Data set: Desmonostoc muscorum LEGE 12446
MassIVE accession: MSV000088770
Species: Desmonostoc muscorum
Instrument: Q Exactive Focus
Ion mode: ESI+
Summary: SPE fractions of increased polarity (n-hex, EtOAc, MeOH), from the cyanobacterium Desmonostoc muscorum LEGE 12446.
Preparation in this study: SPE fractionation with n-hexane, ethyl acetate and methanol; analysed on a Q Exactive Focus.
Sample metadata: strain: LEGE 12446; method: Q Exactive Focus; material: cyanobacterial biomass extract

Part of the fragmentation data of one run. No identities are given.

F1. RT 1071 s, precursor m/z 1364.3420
223.063 (8), 297.082 (12), 299.060 (23), 300.061 (7), 355.069 (67), 356.070 (25), 357.068 (16), 359.028 (14), 371.101 (100), 372.101 (39), 373.101 (23), 374.100 (6), 415.127 (8), 429.088 (40), 430.089 (18), 431.086 (13), 445.119 (40), 446.120 (19), 447.117 (15), 503.105 (6), 1349.805 (7), 1350.305 (6), 1356.773 (24), 1357.271 (52), 1357.769 (48)

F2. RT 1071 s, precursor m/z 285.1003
59.931 (7), 60.939 (15), 76.934 (5), 77.942 (18), 91.941 (15), 92.949 (10), 93.936 (75), 94.944 (53), 95.952 (9), 104.965 (19), 106.980 (9), 111.947 (16), 112.954 (11), 116.966 (11), 116.985 (15), 118.980 (100), 122.939 (6), 132.980 (10), 134.975 (58), 134.995 (5), 135.983 (11), 136.991 (31), 140.949 (14), 150.990 (5), 152.985 (34), 156.998 (5), 161.027 (21), 177.022 (10)

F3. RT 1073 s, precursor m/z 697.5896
120.967 (4), 301.214 (100), 302.217 (14), 397.384 (5), 577.520 (5), 599.503 (4), 600.503 (3), 697.589 (72)

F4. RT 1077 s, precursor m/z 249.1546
68.983 (15), 86.993 (41), 87.994 (6), 105.004 (100), 106.004 (13), 123.014 (26), 124.015 (3), 147.050 (21), 148.051 (4), 165.061 (8)

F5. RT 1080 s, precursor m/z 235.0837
56.943 (12), 57.936 (30), 58.944 (5), 59.050 (8), 59.931 (8), 70.959 (15), 72.938 (18), 72.959 (11), 73.029 (8), 74.938 (53), 75.946 (10), 84.959 (17), 88.969 (6), 90.948 (9), 92.949 (17), 102.969 (100), 104.965 (23), 104.985 (30), 106.980 (7), 114.969 (17), 116.985 (27), 117.956 (14), 132.979 (62), 134.975 (9), 145.016 (13), 148.990 (4), 150.990 (23), 175.026 (7)

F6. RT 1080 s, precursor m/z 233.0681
56.943 (5), 57.936 (30), 58.944 (5), 59.050 (4), 67.055 (5), 70.959 (7), 72.938 (9), 72.959 (17), 73.029 (20), 74.938 (17), 75.946 (9), 84.959 (15), 90.948 (4), 90.969 (6), 92.949 (7), 93.956 (4), 102.969 (100), 104.985 (27), 114.969 (5), 116.985 (11), 117.956 (15), 120.980 (5), 132.959 (4), 132.979 (44), 145.016 (11), 147.031 (5), 150.990 (16), 175.027 (5)

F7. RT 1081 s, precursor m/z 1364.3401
111.039 (9), 124.830 (10), 241.881 (12), 301.060 (10), 355.070 (31), 371.101 (39), 372.102 (14), 429.087 (26), 431.087 (11), 602.701 (11), 736.593 (11), 860.942 (11), 1065.108 (10), 1364.344 (100)
